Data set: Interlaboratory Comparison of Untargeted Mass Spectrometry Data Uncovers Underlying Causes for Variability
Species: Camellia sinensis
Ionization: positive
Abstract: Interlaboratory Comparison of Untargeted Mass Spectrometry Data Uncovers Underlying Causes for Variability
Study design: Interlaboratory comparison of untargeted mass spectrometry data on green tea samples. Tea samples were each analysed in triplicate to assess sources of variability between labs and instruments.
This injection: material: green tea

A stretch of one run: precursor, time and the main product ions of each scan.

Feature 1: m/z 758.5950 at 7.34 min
184.074:100 185.078:6

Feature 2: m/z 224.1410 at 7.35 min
58.066:5 79.055:10 91.053:4 93.071:34 94.073:4 100.110:5 101.950:14 119.046:4 121.065:31 141.935:4 142.976:5 165.055:100 166.060:7

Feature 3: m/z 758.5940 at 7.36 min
184.074:100 185.078:7

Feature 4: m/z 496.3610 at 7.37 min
104.108:60 184.074:100 185.079:5 258.109:4 478.329:25 479.334:7

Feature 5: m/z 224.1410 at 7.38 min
60.081:3 79.052:8 93.070:27 100.113:3 101.951:14 119.050:6 121.065:36 122.069:4 165.056:100 166.056:7

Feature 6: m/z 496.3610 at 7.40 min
104.108:66 105.110:4 184.074:100 185.077:6 258.109:3 478.328:28 479.333:8

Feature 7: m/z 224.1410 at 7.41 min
58.065:5 60.083:4 79.055:8 93.070:32 99.968:5 101.949:8 101.957:4 119.049:4 121.064:25 122.070:5 165.055:100 166.058:8 191.177:4

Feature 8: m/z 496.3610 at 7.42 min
86.096:3 104.107:65 184.074:100 185.077:6 258.110:3 313.275:3 478.328:27 479.330:8

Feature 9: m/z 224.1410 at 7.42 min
58.066:4 79.054:8 93.071:34 99.970:4 100.117:4 101.951:17 119.051:4 121.065:28 165.055:100 166.059:7 182.964:3

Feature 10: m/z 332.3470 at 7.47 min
91.055:29 240.270:100 241.277:15

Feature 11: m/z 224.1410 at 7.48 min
79.055:11 93.070:25 99.970:3 100.113:3 101.951:11 119.047:3 121.065:32 165.056:100 166.058:14

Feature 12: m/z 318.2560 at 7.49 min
55.958:27 84.869:27 98.976:34 110.868:49 219.174:100 231.213:40 234.907:35 240.268:42 273.226:33 273.940:28 276.168:31 277.176:29 279.082:45 290.151:38 301.210:57

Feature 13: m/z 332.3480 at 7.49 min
91.055:48 240.268:100 241.272:14 252.880:6

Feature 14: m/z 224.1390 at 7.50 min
79.055:9 91.054:4 93.071:46 100.110:4 101.951:13 119.049:4 121.065:31 122.068:4 165.055:100 166.059:8

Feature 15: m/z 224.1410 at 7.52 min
58.064:4 79.056:10 91.055:4 93.070:29 94.073:3 100.113:5 101.951:15 121.065:31 141.941:3 165.056:100 166.059:11

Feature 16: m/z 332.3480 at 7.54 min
91.055:46 92.059:5 173.975:5 240.270:100 241.270:22 249.882:5 252.882:8

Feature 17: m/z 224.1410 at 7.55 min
79.054:10 91.054:3 93.070:24 99.970:4 101.949:13 119.049:6 121.065:24 141.937:3 165.055:100 166.058:10

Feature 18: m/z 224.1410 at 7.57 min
60.080:4 79.055:8 93.070:28 100.111:7 101.949:13 101.956:6 119.050:5 121.065:36 165.055:100 166.059:8

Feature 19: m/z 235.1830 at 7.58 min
57.071:5 73.093:3 123.048:4 138.071:3 177.056:3 179.108:100 180.113:13 195.087:13 195.929:9 197.929:4 219.137:4

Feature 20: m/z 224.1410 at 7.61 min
58.065:6 79.054:8 93.070:30 100.114:6 101.952:11 119.052:4 121.066:24 122.067:4 165.055:100 166.060:11

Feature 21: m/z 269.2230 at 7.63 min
67.058:43 69.068:32 85.100:82 97.101:100 105.070:44 109.102:72 111.118:57 113.097:57 121.105:30 123.119:36 133.097:29 135.114:39 165.169:36 167.104:31 196.919:32 219.119:34 228.226:59 229.105:55

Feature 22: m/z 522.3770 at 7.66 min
104.108:63 105.110:4 184.074:100 185.077:5 258.111:3 504.345:29 505.347:9

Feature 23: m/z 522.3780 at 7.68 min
104.107:66 105.112:4 184.074:100 185.076:7 504.345:30 505.346:9

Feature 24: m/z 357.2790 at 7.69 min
317.207:100 319.232:39

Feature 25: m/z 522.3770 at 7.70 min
104.108:63 105.113:4 184.074:100 504.345:20 505.349:7

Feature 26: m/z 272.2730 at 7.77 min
62.060:77 81.069:37 97.106:20 123.042:20 133.104:13 135.127:13 137.093:12 151.907:13 155.105:31 156.136:11 176.110:14 189.077:11 193.208:11 201.046:15 211.202:21 254.196:11 254.245:21 255.235:100

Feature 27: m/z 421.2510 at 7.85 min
146.982:30 203.045:12 221.056:15 321.144:100 322.147:13 341.175:4

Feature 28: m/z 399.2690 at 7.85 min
57.070:5 83.086:13 98.985:4 101.096:20 143.011:10 199.074:100 200.077:10 243.100:4 299.161:53 300.164:9 357.149:8 358.155:4

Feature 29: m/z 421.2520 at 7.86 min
146.982:29 203.045:11 221.056:16 321.144:100 322.148:11

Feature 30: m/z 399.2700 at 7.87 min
57.069:6 83.086:13 98.985:4 101.096:29 143.011:15 199.074:100 200.077:8 225.089:3 243.099:5 299.162:57 300.166:9 357.147:8

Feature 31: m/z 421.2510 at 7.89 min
146.982:34 203.044:12 213.043:4 221.055:12 321.144:100 322.145:13 341.169:8 379.224:7

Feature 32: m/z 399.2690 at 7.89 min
57.069:5 83.086:11 101.097:26 143.010:8 199.074:100 200.077:5 225.086:3 243.098:6 283.252:3 283.271:6 296.295:10 297.296:4 299.162:49 300.169:5 357.147:26 358.153:12 359.140:4 360.163:3

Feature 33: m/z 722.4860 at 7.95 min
184.075:100 185.076:5 301.166:9 335.125:7 356.177:9 357.148:11 414.270:5 543.503:5 551.502:14 553.410:5 556.157:7 565.245:11 576.512:7 597.492:4 625.529:4 627.468:6 706.272:5 707.447:5

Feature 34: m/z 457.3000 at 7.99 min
83.086:24 101.059:10 111.045:34 129.055:80 130.059:6 141.092:13 147.066:13 193.123:9 211.133:100 212.136:14 229.144:72 230.147:10 311.223:6 329.233:13 339.181:19 357.191:8 421.257:7 439.269:17

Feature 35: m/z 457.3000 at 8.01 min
83.086:29 101.060:11 111.045:35 129.055:85 141.092:15 147.066:13 193.122:9 211.134:100 212.137:13 229.144:74 230.148:10 311.221:6 329.233:15 339.181:19 357.190:8 421.259:7 439.269:19 440.273:6

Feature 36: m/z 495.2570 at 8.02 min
357.151:100 412.122:98

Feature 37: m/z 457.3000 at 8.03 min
83.086:26 101.059:10 111.045:34 129.055:86 141.092:14 147.067:11 193.123:10 211.134:100 212.137:14 229.144:77 230.148:11 311.223:8 329.235:13 339.181:18 357.191:9 421.258:8 439.270:19 440.273:5

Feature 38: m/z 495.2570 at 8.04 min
184.074:100 357.146:85 358.142:46 365.297:31 371.096:31 372.095:34 412.127:81 413.131:32 414.131:58

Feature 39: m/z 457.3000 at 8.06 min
83.085:21 101.061:10 111.044:33 129.055:66 139.036:8 141.092:13 147.066:12 175.112:7 193.122:7 211.133:100 212.138:7 229.144:56 230.149:7 247.156:7 329.231:8 339.175:7 357.189:7 439.269:14

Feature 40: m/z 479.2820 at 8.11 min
97.101:14 125.097:50 171.102:100 227.129:35 239.238:14 311.258:58 441.301:38 447.258:11

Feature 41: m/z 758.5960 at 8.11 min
184.074:100 185.076:5

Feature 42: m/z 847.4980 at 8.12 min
846.513:1 847.466:100 847.558:2

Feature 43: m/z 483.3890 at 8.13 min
83.085:9 85.101:6 95.086:10 97.101:22 107.086:6 109.101:8 123.119:6 125.097:46 135.080:5 153.093:5 155.012:5 171.102:100 172.105:10 227.128:36 228.130:5 239.236:18 311.256:20 313.270:6

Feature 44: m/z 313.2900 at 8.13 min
57.070:23 69.069:21 71.086:51 81.070:44 83.085:36 85.102:100 89.058:13 95.086:88 97.100:18 109.104:46 111.119:15 123.117:25 137.133:16 149.025:14 173.154:13 239.239:54 257.248:88 258.250:24

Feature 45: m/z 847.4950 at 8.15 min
184.074:100 830.545:43

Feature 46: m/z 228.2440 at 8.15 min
71.085:21 88.076:100 97.101:28 102.092:90 116.107:49 125.095:14 171.101:18

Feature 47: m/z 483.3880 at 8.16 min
85.103:9 95.087:9 97.101:16 97.110:12 125.097:28 155.009:15 171.102:64 172.109:9 184.073:9 227.127:21 237.221:9 311.260:100 312.257:21 313.273:61 441.295:23 442.301:12 447.242:11 447.260:10

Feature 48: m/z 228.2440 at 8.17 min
67.054:18 71.089:13 76.097:14 79.056:15 83.087:14 88.076:100 95.086:17 102.092:46 103.944:14 107.086:18 116.108:35 124.086:21 125.094:19 129.164:25 130.900:13 185.092:27 194.013:12 214.174:17

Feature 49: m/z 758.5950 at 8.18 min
184.074:100 185.077:6

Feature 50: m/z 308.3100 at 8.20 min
69.069:22 72.045:100 81.069:22 95.086:34 109.103:53 114.091:52 123.117:47 128.107:67 133.102:22 142.122:31 154.123:21 156.140:44 170.156:62 184.172:39 212.203:21 226.217:36 245.222:26 266.252:23

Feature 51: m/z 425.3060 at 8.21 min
170.055:5 295.151:14 324.326:100 325.329:27

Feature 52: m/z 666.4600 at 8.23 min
184.074:100 185.077:6

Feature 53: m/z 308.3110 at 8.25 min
81.070:33 82.068:16 83.086:32 95.085:29 109.098:17 134.102:14 142.125:19 154.116:13 167.107:17 198.049:17 198.062:14 227.055:18 237.127:14 245.064:16 254.109:24 254.124:100 291.197:14 292.220:44

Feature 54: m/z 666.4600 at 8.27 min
184.074:100 185.077:6

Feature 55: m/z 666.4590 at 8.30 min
184.073:100 185.076:5

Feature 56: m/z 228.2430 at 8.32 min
116.105:82 125.090:94 130.124:100 174.129:74 175.151:80 216.096:73

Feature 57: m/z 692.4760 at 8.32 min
184.074:100 185.077:4

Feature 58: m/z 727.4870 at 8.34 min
727.329:1 727.378:1 727.460:100 727.547:1 727.570:1 727.609:1

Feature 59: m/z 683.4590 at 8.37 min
184.072:100

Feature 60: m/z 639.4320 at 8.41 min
133.084:64 177.111:100 184.079:77 283.268:55 341.342:52 371.158:58 497.382:72 539.383:47 620.583:48 621.270:48 621.470:42 621.589:46 623.508:95 624.508:38
